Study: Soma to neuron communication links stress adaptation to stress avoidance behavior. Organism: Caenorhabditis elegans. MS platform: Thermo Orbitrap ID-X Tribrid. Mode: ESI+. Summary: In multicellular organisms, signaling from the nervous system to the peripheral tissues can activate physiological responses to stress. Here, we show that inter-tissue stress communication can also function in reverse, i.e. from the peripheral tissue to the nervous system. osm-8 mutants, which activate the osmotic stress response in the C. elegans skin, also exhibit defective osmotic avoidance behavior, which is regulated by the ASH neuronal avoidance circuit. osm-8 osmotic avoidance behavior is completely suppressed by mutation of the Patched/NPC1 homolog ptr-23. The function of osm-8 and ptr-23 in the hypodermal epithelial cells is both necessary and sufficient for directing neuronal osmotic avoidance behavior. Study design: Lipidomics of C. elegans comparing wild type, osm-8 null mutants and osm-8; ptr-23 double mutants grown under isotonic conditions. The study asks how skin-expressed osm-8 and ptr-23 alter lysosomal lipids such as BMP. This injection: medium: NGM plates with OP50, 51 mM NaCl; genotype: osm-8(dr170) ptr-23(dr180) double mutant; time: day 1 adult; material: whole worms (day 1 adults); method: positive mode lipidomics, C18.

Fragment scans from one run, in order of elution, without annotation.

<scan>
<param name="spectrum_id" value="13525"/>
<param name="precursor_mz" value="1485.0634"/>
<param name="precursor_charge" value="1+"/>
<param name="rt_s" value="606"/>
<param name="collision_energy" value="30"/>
<productMz>183.159 184.073 185.076 264.126 378.121 704.994 745.568</productMz>
<rel_int>3 100 11 3 3 3 4</rel_int>
</scan>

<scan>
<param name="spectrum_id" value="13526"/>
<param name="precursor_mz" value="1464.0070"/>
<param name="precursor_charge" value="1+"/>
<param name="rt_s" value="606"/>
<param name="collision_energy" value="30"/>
<productMz>184.074 249.768 275.226 330.668 360.237 378.680 549.973 597.485</productMz>
<rel_int>100 27 26 25 25 32 28 50</rel_int>
</scan>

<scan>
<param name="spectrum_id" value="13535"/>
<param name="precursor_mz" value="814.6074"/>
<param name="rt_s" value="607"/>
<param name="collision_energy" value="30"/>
<productMz>93.079 153.871 184.073 417.762</productMz>
<rel_int>8 7 100 8</rel_int>
</scan>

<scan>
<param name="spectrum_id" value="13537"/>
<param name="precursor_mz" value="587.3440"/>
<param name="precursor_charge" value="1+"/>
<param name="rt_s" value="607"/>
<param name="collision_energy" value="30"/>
<productMz>84.702 105.390 124.035 134.352 151.664 168.364 271.471 427.252 529.610</productMz>
<rel_int>18 17 18 15 16 18 20 100 19</rel_int>
</scan>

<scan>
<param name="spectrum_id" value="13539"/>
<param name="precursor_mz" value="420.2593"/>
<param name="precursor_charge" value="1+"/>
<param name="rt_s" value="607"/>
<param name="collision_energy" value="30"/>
<productMz>62.643 63.925 64.557 315.826</productMz>
<rel_int>82 100 92 84</rel_int>
</scan>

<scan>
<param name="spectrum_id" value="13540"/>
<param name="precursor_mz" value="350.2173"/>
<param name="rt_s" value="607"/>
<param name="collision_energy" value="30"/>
<productMz>57.986 65.576 66.597 91.515 184.334 188.619</productMz>
<rel_int>99 83 94 94 89 100</rel_int>
</scan>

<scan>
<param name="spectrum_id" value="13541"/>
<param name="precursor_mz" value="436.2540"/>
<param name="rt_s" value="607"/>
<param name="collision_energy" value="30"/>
<productMz>114.955 149.024 160.816 310.918</productMz>
<rel_int>40 100 44 41</rel_int>
</scan>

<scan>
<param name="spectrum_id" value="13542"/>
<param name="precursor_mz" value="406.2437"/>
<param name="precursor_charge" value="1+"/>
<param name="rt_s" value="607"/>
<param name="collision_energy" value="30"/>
<productMz>71.098 132.098 281.191 303.767</productMz>
<rel_int>92 88 100 91</rel_int>
</scan>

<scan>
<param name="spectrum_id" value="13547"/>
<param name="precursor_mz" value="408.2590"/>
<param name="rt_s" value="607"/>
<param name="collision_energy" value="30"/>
<productMz>74.137 122.175 195.871</productMz>
<rel_int>100 88 81</rel_int>
</scan>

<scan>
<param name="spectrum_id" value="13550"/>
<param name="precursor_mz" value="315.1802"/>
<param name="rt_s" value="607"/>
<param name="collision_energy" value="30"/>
<productMz>114.688 209.336</productMz>
<rel_int>96 100</rel_int>
</scan>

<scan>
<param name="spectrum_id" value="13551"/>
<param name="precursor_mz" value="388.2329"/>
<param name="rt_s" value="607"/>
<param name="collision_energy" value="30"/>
<productMz>54.563 88.112</productMz>
<rel_int>52 100</rel_int>
</scan>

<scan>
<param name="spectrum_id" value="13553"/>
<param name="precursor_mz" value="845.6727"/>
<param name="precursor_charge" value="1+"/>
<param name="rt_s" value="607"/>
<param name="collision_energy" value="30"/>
<productMz>163.839 184.074 223.112 262.842 806.136</productMz>
<rel_int>46 100 46 42 50</rel_int>
</scan>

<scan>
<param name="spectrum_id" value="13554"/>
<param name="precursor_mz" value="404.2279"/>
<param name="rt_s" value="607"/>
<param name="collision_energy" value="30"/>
<productMz>53.760 65.934 125.785 216.731 227.138 239.560</productMz>
<rel_int>95 83 100 97 93 88</rel_int>
</scan>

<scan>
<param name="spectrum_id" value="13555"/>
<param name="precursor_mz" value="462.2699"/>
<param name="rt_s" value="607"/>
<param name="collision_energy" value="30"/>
<productMz>58.748 75.817 134.551 177.773 295.725 375.392</productMz>
<rel_int>100 88 86 84 100 91</rel_int>
</scan>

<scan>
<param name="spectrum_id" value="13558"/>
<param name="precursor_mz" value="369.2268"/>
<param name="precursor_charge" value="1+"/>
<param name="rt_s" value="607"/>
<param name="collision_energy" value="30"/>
<productMz>54.040 88.973 160.086 166.827</productMz>
<rel_int>90 100 90 86</rel_int>
</scan>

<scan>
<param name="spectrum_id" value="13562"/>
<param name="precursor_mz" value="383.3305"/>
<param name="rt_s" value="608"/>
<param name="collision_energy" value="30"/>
<productMz>80.898 95.050 101.980 336.795 358.114 383.330</productMz>
<rel_int>24 23 23 29 24 100</rel_int>
</scan>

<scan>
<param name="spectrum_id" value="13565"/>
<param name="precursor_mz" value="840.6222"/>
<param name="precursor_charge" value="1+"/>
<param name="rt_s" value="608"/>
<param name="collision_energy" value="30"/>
<productMz>184.073 782.569</productMz>
<rel_int>100 5</rel_int>
</scan>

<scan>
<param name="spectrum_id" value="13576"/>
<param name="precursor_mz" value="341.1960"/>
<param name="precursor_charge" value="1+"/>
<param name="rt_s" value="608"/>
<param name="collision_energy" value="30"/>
<productMz>113.421 220.770</productMz>
<rel_int>96 100</rel_int>
</scan>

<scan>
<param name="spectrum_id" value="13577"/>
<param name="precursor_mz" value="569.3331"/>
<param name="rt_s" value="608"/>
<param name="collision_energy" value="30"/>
<productMz>66.881 224.988 238.969 240.983 256.980 307.067 323.063 325.076 337.077 339.056 389.143 405.139 407.154 471.218 487.220</productMz>
<rel_int>15 17 27 21 18 40 77 25 23 16 48 100 24 15 41</rel_int>
</scan>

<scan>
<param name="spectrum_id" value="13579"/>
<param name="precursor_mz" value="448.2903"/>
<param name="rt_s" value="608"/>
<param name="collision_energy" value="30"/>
<productMz>55.157 63.493 88.112 96.800 118.621 127.024</productMz>
<rel_int>46 53 100 50 53 48</rel_int>
</scan>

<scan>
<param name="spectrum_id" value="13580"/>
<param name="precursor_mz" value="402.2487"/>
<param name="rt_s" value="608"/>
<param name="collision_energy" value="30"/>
<productMz>84.913 88.112 240.784 313.286 376.423</productMz>
<rel_int>79 100 84 79 80</rel_int>
</scan>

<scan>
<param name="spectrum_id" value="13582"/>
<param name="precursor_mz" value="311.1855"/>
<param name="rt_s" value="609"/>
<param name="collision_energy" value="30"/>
<productMz>66.304 86.268 89.267 139.894</productMz>
<rel_int>100 88 96 86</rel_int>
</scan>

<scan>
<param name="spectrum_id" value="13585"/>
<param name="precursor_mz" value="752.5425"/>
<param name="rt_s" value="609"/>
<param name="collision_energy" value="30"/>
<productMz>140.068 155.167 321.267 332.008 611.506 689.809 742.199</productMz>
<rel_int>79 60 66 67 100 65 75</rel_int>
</scan>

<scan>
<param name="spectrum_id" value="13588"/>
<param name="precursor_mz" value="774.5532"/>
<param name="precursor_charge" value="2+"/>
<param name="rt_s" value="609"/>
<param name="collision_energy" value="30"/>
<productMz>184.073 206.671 211.737 373.459 479.996 589.523</productMz>
<rel_int>100 13 13 12 12 18</rel_int>
</scan>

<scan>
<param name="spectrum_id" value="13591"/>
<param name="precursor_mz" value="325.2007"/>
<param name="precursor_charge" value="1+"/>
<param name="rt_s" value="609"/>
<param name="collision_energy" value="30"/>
<productMz>62.253 118.778 123.082 186.192 191.157</productMz>
<rel_int>79 79 100 95 81</rel_int>
</scan>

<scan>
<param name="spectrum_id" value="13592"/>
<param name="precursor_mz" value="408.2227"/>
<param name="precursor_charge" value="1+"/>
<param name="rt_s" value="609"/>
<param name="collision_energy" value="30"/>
<productMz>67.343 97.210 210.907</productMz>
<rel_int>92 100 97</rel_int>
</scan>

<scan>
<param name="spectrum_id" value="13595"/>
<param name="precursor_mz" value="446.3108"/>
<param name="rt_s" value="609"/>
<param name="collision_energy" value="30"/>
<productMz>51.172 76.534 205.255 244.221 252.626</productMz>
<rel_int>91 100 72 78 84</rel_int>
</scan>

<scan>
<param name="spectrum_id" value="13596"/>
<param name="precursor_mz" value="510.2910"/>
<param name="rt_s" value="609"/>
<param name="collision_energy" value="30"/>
<productMz>96.059 121.049 346.394 386.412</productMz>
<rel_int>100 82 87 95</rel_int>
</scan>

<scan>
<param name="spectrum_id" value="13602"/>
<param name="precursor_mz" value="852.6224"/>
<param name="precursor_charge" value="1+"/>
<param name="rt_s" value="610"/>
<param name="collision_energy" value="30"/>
<productMz>184.073 545.554 545.690 794.572</productMz>
<rel_int>100 2 2 7</rel_int>
</scan>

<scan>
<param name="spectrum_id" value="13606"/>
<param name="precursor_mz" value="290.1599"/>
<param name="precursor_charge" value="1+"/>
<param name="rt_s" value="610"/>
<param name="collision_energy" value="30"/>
<productMz>169.086 174.998 184.077 185.117 187.957</productMz>
<rel_int>100 38 44 56 48</rel_int>
</scan>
